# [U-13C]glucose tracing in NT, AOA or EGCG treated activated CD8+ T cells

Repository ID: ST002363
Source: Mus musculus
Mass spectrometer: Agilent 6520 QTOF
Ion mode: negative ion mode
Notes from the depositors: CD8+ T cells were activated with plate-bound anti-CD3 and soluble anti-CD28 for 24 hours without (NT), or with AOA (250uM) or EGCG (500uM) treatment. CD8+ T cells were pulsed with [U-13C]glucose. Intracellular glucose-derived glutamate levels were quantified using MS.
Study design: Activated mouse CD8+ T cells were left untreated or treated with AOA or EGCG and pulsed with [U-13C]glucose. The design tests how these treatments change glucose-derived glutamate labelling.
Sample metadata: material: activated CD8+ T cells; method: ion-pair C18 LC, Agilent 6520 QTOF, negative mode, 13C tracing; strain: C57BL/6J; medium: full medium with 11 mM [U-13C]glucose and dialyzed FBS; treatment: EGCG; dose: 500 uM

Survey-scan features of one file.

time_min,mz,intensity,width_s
4.98,167.055,1.2e3,5
4.99,303.004,1.4e3,5
4.99,522.282,1.3e3,3
5.00,139.043,3.5e3,7
5.02,296.990,1.4e3,4
5.02,119.035,1.5e3,30
5.03,226.985,1.5e3,14
5.05,982.991,1.4e3,19
5.05,522.281,1.4e3,2
5.07,526.249,4.0e3,2
5.07,527.253,2.4e3,2
5.07,525.250,2.1e3,2
5.07,528.257,1.9e3,2
5.09,138.971,3.1e3,4
5.09,114.990,1.5e3,3
5.09,115.019,1.2e3,21
5.10,243.061,2.7e3,4
5.10,245.086,1.2e3,2
5.11,271.057,3.9e3,4
5.12,294.995,1.4e3,10
5.13,151.025,2.3e3,4
5.13,299.006,1.2e3,10
5.14,296.995,2.6e3,9
5.16,114.990,1.2e3,4
5.17,114.015,2.5e3,6
5.17,111.009,2.4e3,22
5.17,112.012,1.8e3,24
5.18,168.066,3.2e3,2
5.18,204.037,2.3e3,4
5.19,146.082,3.7e3,2
5.19,206.102,2.0e3,2
5.19,198.071,2.4e3,3
5.20,248.080,2.2e3,11
5.20,226.987,1.1e3,1
5.21,203.081,1.7e3,2
5.22,144.077,2.7e3,2
5.22,175.013,1.2e3,2
5.23,164.071,2.8e3,2
5.23,180.055,2.0e3,2
5.23,204.034,1.4e3,3
5.26,136.863,1.4e3,15
5.29,113.992,1.8e3,2
5.29,650.331,1.2e3,4
5.31,648.313,1.7e3,3
5.31,646.300,1.2e3,3
5.33,164.072,1.7e3,2
5.33,172.843,1.4e3,10
5.33,136.865,1.1e3,1
5.34,132.867,3.3e3,25
5.36,174.839,1.4e3,14
5.38,227.010,2.4e3,3
5.38,225.019,1.9e3,3
5.39,599.320,2.8e3,3
5.39,129.994,1.2e3,4
5.39,463.185,1.1e3,2
5.40,460.178,3.4e3,2
5.40,462.183,2.2e3,2
5.40,134.047,2.1e3,4
5.40,134.867,4.2e3,19
5.40,164.836,3.6e3,7
5.40,602.331,2.8e3,3
5.40,136.862,1.5e3,6
5.41,600.318,2.5e3,3
5.42,208.935,2.7e3,2
5.43,136.866,1.2e3,2
5.43,215.032,1.2e3,3
5.44,201.802,1.9e3,12
5.50,710.354,3.9e3,12
5.50,998.097,2.1e3,11
5.50,743.325,1.2e3,3
5.51,1227.887,4.4e3,3
5.51,817.258,2.4e3,3
5.51,819.251,2.0e3,2
5.51,1305.815,1.9e3,3
5.51,850.229,1.7e3,3
5.51,700.366,1.6e3,4
5.51,968.125,1.5e3,2
5.51,638.431,1.3e3,3
5.51,967.121,1.2e3,3
5.51,1301.819,3.0e3,3
5.51,786.289,2.8e3,6
5.51,818.260,2.5e3,3
5.51,626.433,2.2e3,4
5.51,1151.955,1.9e3,3
5.51,114.894,1.6e3,6
5.51,1307.814,1.5e3,3
5.51,788.303,1.5e3,3
5.51,1155.952,1.4e3,3
5.51,815.263,1.4e3,3
5.51,744.323,1.3e3,3
5.51,1221.893,1.1e3,3
5.52,852.226,4.1e3,4
5.52,928.158,3.9e3,3
5.52,1010.083,3.5e3,5
5.52,552.499,3.4e3,5
5.52,858.220,3.4e3,3
5.52,636.422,3.3e3,5
5.52,1229.882,3.2e3,3
5.52,932.153,3.0e3,3
5.52,412.623,2.7e3,4
